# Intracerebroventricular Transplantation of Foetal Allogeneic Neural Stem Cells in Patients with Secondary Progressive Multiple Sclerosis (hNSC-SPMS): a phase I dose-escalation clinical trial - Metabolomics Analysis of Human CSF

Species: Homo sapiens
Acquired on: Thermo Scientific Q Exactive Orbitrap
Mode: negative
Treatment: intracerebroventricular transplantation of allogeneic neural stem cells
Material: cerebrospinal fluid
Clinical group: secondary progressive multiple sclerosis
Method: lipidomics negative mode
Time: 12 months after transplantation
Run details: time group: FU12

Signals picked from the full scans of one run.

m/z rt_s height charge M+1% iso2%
314.1626 3 8.9e3 - - -
216.0889 3 1.0e4 - - -
226.1560 3 8.0e3 - - -
327.1930 3 6.9e3 - - -
308.1982 3 9.1e3 - - -
149.0459 3 7.7e3 - - -
172.0619 4 8.3e3 - - -
274.1313 4 8.3e3 - - -
178.8877 5 6.9e3 - - -
196.1167 5 6.4e3 - - -
179.0706 5 7.1e3 - - -
252.1719 6 9.4e3 - - -
281.1621 6 7.0e3 - - -
320.1982 6 1.0e4 - - -
238.9688 6 7.2e3 - - -
299.1515 6 8.2e3 - - -
198.0879 6 7.0e3 - - -
182.1179 7 9.0e3 - - -
268.1206 7 7.2e3 - - -
327.1930 7 6.7e3 - - -
128.0704 7 6.5e3 - - -
164.0457 7 8.8e3 - - -
524.1363 7 8.0e3 - - -
189.9789 7 7.7e3 - - -
276.1469 8 9.4e3 - - -
274.1314 8 9.1e3 - - -
175.1332 8 7.4e3 - - -
242.1510 8 8.9e3 - - -
286.7724 12 1.1e5 - - -
350.9014 12 1.0e5 - - -
352.8983 12 7.0e4 - - -
316.9871 14 1.1e5 - - -
398.9898 14 1.0e5 - - -
200.9447 14 9.5e4 - - -
282.9488 14 8.8e4 - - -
282.7782 15 1.1e5 - - -
324.8533 15 1.1e5 - - -
570.6889 15 1.1e5 - - -
486.6639 15 1.0e5 - - -
332.8384 17 1.1e5 - - -
474.9961 17 1.1e5 - - -
470.8026 17 1.1e5 - - -
573.1093 17 1.1e5 - - -
600.7251 17 1.0e5 - - -
554.7180 17 1.0e5 - - -
320.8841 17 9.8e4 - - -
456.7691 17 9.8e4 - - -
540.7695 17 9.7e4 - - -
370.9452 17 9.6e4 - - -
842.8247 17 9.1e4 - - -
430.9695 17 9.0e4 - - -
330.8414 17 8.9e4 - - -
490.6830 17 8.6e4 - - -
436.9142 17 8.4e4 - - -
600.8956 18 1.1e5 - - -
239.0772 18 1.1e5 - - -
762.7352 18 1.1e5 - - -
704.7760 18 1.1e5 - - -
820.6939 18 1.0e5 - - -
786.8624 18 9.9e4 - - -
266.9634 18 9.0e4 - - -
576.8768 18 8.7e4 - - -
449.0306 18 7.8e4 - - -
440.8828 18 7.4e4 - - -
728.8216 19 1.1e5 - - -
163.0603 19 1.1e5 - - -
706.8593 19 1.1e5 - - -
588.8586 19 1.0e5 - - -
391.0718 19 8.5e4 - - -
728.9046 19 8.2e4 - - -
912.9591 20 1.1e5 - - -
518.9177 20 1.1e5 - - -
486.8915 20 1.1e5 - - -
624.8826 20 1.0e5 - - -
510.9357 20 9.7e4 - - -
500.9521 20 9.1e4 - - -
732.9010 20 8.8e4 - - -
249.0469 20 6.8e4 - - -
542.8787 20 6.5e4 - - -
568.9777 22 1.1e5 - - -
880.9611 22 1.1e5 - - -
320.9971 22 1.1e5 - - -
592.9393 22 1.1e5 - - -
754.9763 22 1.0e5 - - -
209.0039 22 1.0e5 - - -
878.8790 22 1.0e5 - - -
619.0201 22 9.4e4 - - -
484.9204 22 9.4e4 - - -
860.9970 22 8.9e4 - - -
984.9295 22 8.8e4 - - -
402.8916 22 8.7e4 - - -
331.0002 22 8.6e4 - - -
756.9449 22 8.3e4 - - -
706.8853 22 8.1e4 - - -
731.0118 22 7.5e4 - - -
224.9335 22 7.2e4 - - -
762.9620 23 1.1e5 - - -
442.9927 23 1.0e5 - - -
262.9294 23 9.8e4 - - -
844.9649 23 8.8e4 - - -
926.9677 23 8.7e4 - - -
478.9748 23 7.7e4 - - -
642.9811 23 6.5e4 - - -
712.9635 23 6.0e4 - - -
536.9337 23 5.8e4 - - -
402.9170 23 5.8e4 - - -
413.0037 23 5.4e4 - - -
516.9519 24 8.9e4 - - -
434.9485 24 7.5e4 - - -
560.9781 24 7.3e4 - - -
630.9603 24 6.5e4 - - -
548.9573 24 5.9e4 - - -
724.9851 24 5.7e4 - - -
346.9294 24 4.1e4 - - -
518.9673 24 2.9e4 - - -
224.0319 24 9.6e4 - - -
396.9716 24 9.5e4 - - -
204.9701 24 8.1e4 - - -
344.9584 24 7.0e4 - - -
314.9690 24 6.4e4 - - -
208.1086 24 5.0e4 - - -
227.1010 24 4.5e4 - - -
262.9553 24 4.4e4 - - -
552.9996 24 4.2e4 - - -
372.9274 24 4.1e4 - - -
182.0927 24 3.4e4 - - -
448.0372 24 2.9e4 - - -
226.0066 24 2.8e4 - - -
219.1248 24 2.6e4 - - -
222.1244 25 6.4e4 - - -
236.1401 25 6.3e4 - - -
204.1138 25 6.0e4 - - -
217.1090 25 4.6e4 - - -
141.1900 25 4.4e4 - - -
166.0977 25 4.4e4 - - -
162.0663 25 4.3e4 - - -
203.0932 25 4.0e4 - - -
235.1199 25 3.1e4 - - -
168.0769 25 3.0e4 - - -
231.1249 25 3.0e4 - - -
215.0933 25 2.9e4 - - -
717.0044 25 2.9e4 - - -
262.0976 25 2.9e4 - - -
470.9974 25 2.8e4 - - -
207.1134 25 6.1e4 - - -
174.0664 25 4.0e4 - - -
148.0506 25 3.6e4 - - -
161.0711 25 3.6e4 - - -
173.1036 25 3.3e4 - - -
146.0713 25 3.2e4 - - -
249.1356 25 2.9e4 - - -
301.0058 25 2.8e4 - - -
275.1516 25 2.8e4 - - -
282.9580 25 2.7e4 - - -
463.0123 26 4.9e4 - - -
285.0263 26 3.7e4 - - -
481.9828 26 2.3e4 - - -
242.1760 26 8.0e4 - - -
529.0380 26 4.7e4 - - -
340.9873 26 2.3e4 - - -
151.0390 26 1.7e4 - - -
178.9774 26 1.5e4 - - -
145.0972 26 3.7e4 - - -
240.1353 26 1.6e4 - - -
299.0064 27 7.6e4 - - -
381.0094 27 5.2e4 - - -
194.0929 27 4.4e4 - - -
151.0502 27 3.8e4 - - -
171.0668 27 3.3e4 - - -
144.0556 27 2.1e4 - - -
164.0708 27 2.1e4 - - -
278.1512 27 1.9e4 - - -
480.9850 27 1.7e4 - - -
176.0821 27 7.4e4 - - -
192.1136 27 5.1e4 - - -
234.1247 27 4.9e4 - - -
202.0980 27 4.7e4 - - -
206.0929 27 4.6e4 - - -
176.9800 27 3.0e4 - - -
243.1250 27 2.3e4 - - -
218.0932 27 2.1e4 - - -
147.0667 27 1.7e4 - - -
259.0829 27 1.7e4 - - -
220.1089 28 4.2e4 - - -
192.9579 28 2.3e4 - - -
232.1201 28 1.6e4 - - -
184.1084 28 1.5e4 - - -
305.1621 28 1.5e4 - - -
235.1087 28 1.3e4 - - -
251.1513 28 1.7e4 - - -
169.0609 29 1.7e4 - - -
170.0926 29 1.5e4 - - -
276.1356 29 1.3e4 - - -
164.0820 29 1.0e5 - - -
212.1036 29 2.9e4 - - -
289.1672 29 2.0e4 - - -
277.1671 29 1.8e4 - - -
274.1564 29 1.8e4 - - -
224.1036 29 1.6e4 - - -
138.0661 29 1.6e4 - - -
294.1826 29 1.4e4 - - -
290.1514 29 1.4e4 - - -
204.9400 29 1.3e4 - - -
265.1672 29 1.2e4 - - -
194.1293 29 9.8e3 - - -
433.0189 30 1.6e4 - - -
130.0399 30 3.3e4 - - -
256.1203 30 1.3e4 - - -
282.1461 30 8.7e3 - - -
150.9878 31 6.4e4 - - -
263.1515 31 2.7e4 - - -
282.1826 31 1.3e4 - - -
225.0616 31 8.5e4 - - -
209.0666 31 4.1e4 - - -
262.1022 31 3.0e4 - - -
152.9671 31 2.2e4 - - -
276.1718 31 1.4e4 - - -
310.9313 31 1.4e4 - - -
200.1286 31 1.4e4 - - -
316.9788 31 1.4e4 - - -
138.0185 31 1.3e4 - - -
247.0439 31 1.1e4 - - -
178.9719 31 9.1e3 - - -
326.9263 32 1.6e4 - - -
324.9254 32 1.3e4 - - -
323.9265 32 9.4e3 - - -
242.0377 32 2.5e4 - - -
351.0161 32 1.1e4 - - -
305.0313 32 5.0e4 - - -
243.0356 32 2.1e4 - - -
247.0312 32 2.1e4 - - -
227.0218 32 1.7e4 - - -
187.1081 32 9.2e3 - - -
128.0341 32 8.8e3 - - -
142.0498 32 8.5e3 - - -
126.0548 33 1.3e4 - - -
173.1175 33 1.1e4 - - -
277.0158 33 1.1e4 - - -
142.0399 33 9.2e3 - - -
140.0706 33 6.7e4 - - -
248.1405 33 5.8e4 - - -
294.1462 33 1.2e4 - - -
642.9812 33 1.1e4 - - -
198.0773 33 9.5e3 - - -
724.9843 33 8.3e3 - - -
269.0132 34 1.6e4 - - -
270.1360 34 1.2e4 - - -
231.1137 34 1.0e4 - - -
218.1043 34 9.5e3 - - -
150.0743 34 8.2e3 - - -
181.0350 34 3.1e4 - - -
293.1761 34 1.2e4 - - -
480.9852 34 9.7e3 - - -
183.1020 34 9.6e3 - - -
281.1873 34 9.4e3 - - -
133.0508 35 9.1e3 - - -
374.0453 35 8.7e3 - - -
202.9391 35 8.4e3 - - -
194.0817 35 8.3e3 - - -
746.1372 35 7.8e3 - - -
178.0614 36 1.8e4 - - -
171.0767 36 1.4e4 - - -
267.1354 36 1.1e4 - - -
151.0601 36 8.8e3 - - -
252.1718 36 7.5e3 - - -
508.1212 36 1.1e4 - - -
204.9398 37 1.3e4 - - -
277.1309 37 8.7e3 - - -
199.0978 37 8.2e3 - - -
128.0341 37 7.9e3 - - -
207.0882 37 1.3e4 - - -
282.1461 37 9.6e3 - - -
190.0616 37 8.6e3 - - -
524.1352 37 8.5e3 - - -
327.1928 38 9.9e3 - - -
522.0835 38 9.7e3 - - -
285.1359 38 8.6e3 - - -
223.3756 39 1.5e4 - - -
226.0289 39 1.1e4 - - -
209.1040 39 9.9e3 - - -
211.1336 39 9.0e3 - - -
272.1408 39 1.0e4 - - -
258.1248 39 1.2e4 - - -
206.9056 39 1.1e4 - - -
151.0602 39 1.1e4 - - -
135.0440 39 1.0e4 - - -
178.0867 39 9.7e3 - - -
207.0771 39 8.1e3 - - -
189.1238 40 1.1e4 - - -
191.1282 40 1.1e4 - - -
262.1199 40 1.1e4 - - -
314.9689 40 9.7e3 - - -
183.0666 40 8.0e3 - - -
223.1083 40 2.2e4 - - -
230.0934 40 8.4e3 - - -
200.0928 40 7.8e3 - - -
156.0769 40 7.8e3 - - -
127.0865 41 4.0e4 - - -
287.1516 41 1.9e4 - - -
303.1829 41 9.5e3 - - -
277.1309 41 7.7e3 - - -
250.1195 41 2.6e4 - - -
187.1081 41 1.1e4 - - -
208.0974 41 1.1e4 - - -
255.1251 41 9.9e3 - - -
257.2395 42 1.2e4 - - -
276.1467 42 1.1e4 - - -
288.1469 42 9.9e3 - - -
302.1623 42 9.3e3 - - -
226.1084 42 7.9e3 - - -
202.1443 42 7.1e3 - - -
253.1196 42 9.0e3 - - -
299.1514 42 8.8e3 - - -
222.0882 42 8.7e3 - - -
153.0659 42 4.0e4 - - -
226.1559 42 9.5e3 - - -
137.0709 43 1.1e5 - - -
179.1012 43 1.9e4 - - -
216.1236 43 1.7e4 - - -
298.1773 43 9.4e3 - - -
189.0663 43 7.9e3 - - -
156.8939 43 5.2e4 - - -
237.1242 43 2.5e4 - - -
319.1776 43 1.0e4 - - -
230.1299 43 9.8e3 - - -
202.9392 43 7.1e3 - - -
400.9985 43 7.0e3 - - -
128.0341 44 8.3e3 - - -
157.0510 44 2.3e4 - - -
221.0929 44 1.0e4 - - -
317.1621 44 9.9e3 - - -
173.0923 44 9.8e3 - - -
244.1554 44 9.2e3 - - -
351.0162 44 8.8e3 - - -
164.8946 45 3.9e4 - - -
194.1180 45 1.1e4 - - -
307.1778 45 9.4e3 - - -
281.1873 45 7.8e3 - - -
264.9520 45 2.2e4 - - -
145.0510 45 1.7e4 - - -
524.1358 45 9.0e3 - - -
146.0349 45 8.1e3 - - -
200.1732 45 8.0e3 - - -
246.9394 45 8.0e3 - - -
150.0662 45 1.1e5 - - -
151.0866 45 5.3e4 - - -
147.0553 45 3.2e4 - - -
159.0667 45 2.6e4 - - -
218.1044 45 1.1e4 - - -
165.0854 45 1.0e4 - - -
212.0932 45 9.2e3 - - -
177.0855 45 9.0e3 - - -
213.1240 46 2.3e4 - - -
136.0505 46 1.9e4 - - -
244.1092 46 1.1e4 - - -
133.0759 46 9.0e3 - - -
252.1718 46 8.8e3 - - -
160.8918 46 6.2e4 - - -
159.8929 46 5.9e4 - - -
176.0921 46 1.3e4 - - -
186.0776 46 9.4e3 - - -
172.0619 46 8.2e3 - - -
172.0872 46 7.1e3 - - -
213.0778 47 9.9e3 - - -
522.0833 47 9.4e3 - - -
291.1828 47 8.6e3 - - -
169.0974 47 6.0e4 - - -
165.0660 47 4.3e4 - - -
125.0708 47 3.0e4 - - -
218.1294 47 1.9e4 - - -
173.0824 47 1.6e4 - - -
160.0507 47 1.5e4 - - -
219.0884 47 1.2e4 - - -
186.0666 47 9.8e3 - - -
230.0933 47 9.4e3 - - -
142.0498 47 9.1e3 - - -
207.0770 47 8.4e3 - - -
314.1626 47 7.7e3 - - -
200.0928 47 7.5e3 - - -
149.0710 48 8.3e4 1 13 12
132.0555 48 4.0e4 - - -
282.1461 48 1.1e4 - - -
229.1189 48 1.0e4 - - -
158.0352 48 1.0e4 - - -
187.0618 48 9.5e3 - - -
277.1309 48 8.9e3 - - -
374.0455 48 8.3e3 - - -
272.1515 48 8.2e3 - - -
158.0714 48 1.4e4 - - -
230.1043 48 1.3e4 - - -
232.1553 48 7.8e3 - - -
251.1151 48 7.2e3 - - -
225.1355 48 1.0e4 - - -
189.0663 48 9.1e3 - - -
148.0869 48 8.6e3 - - -
156.0768 48 8.1e3 - - -
199.0978 48 7.9e3 - - -
210.1325 48 7.7e3 - - -
298.1773 49 9.4e3 - - -
133.0508 49 8.9e3 - - -
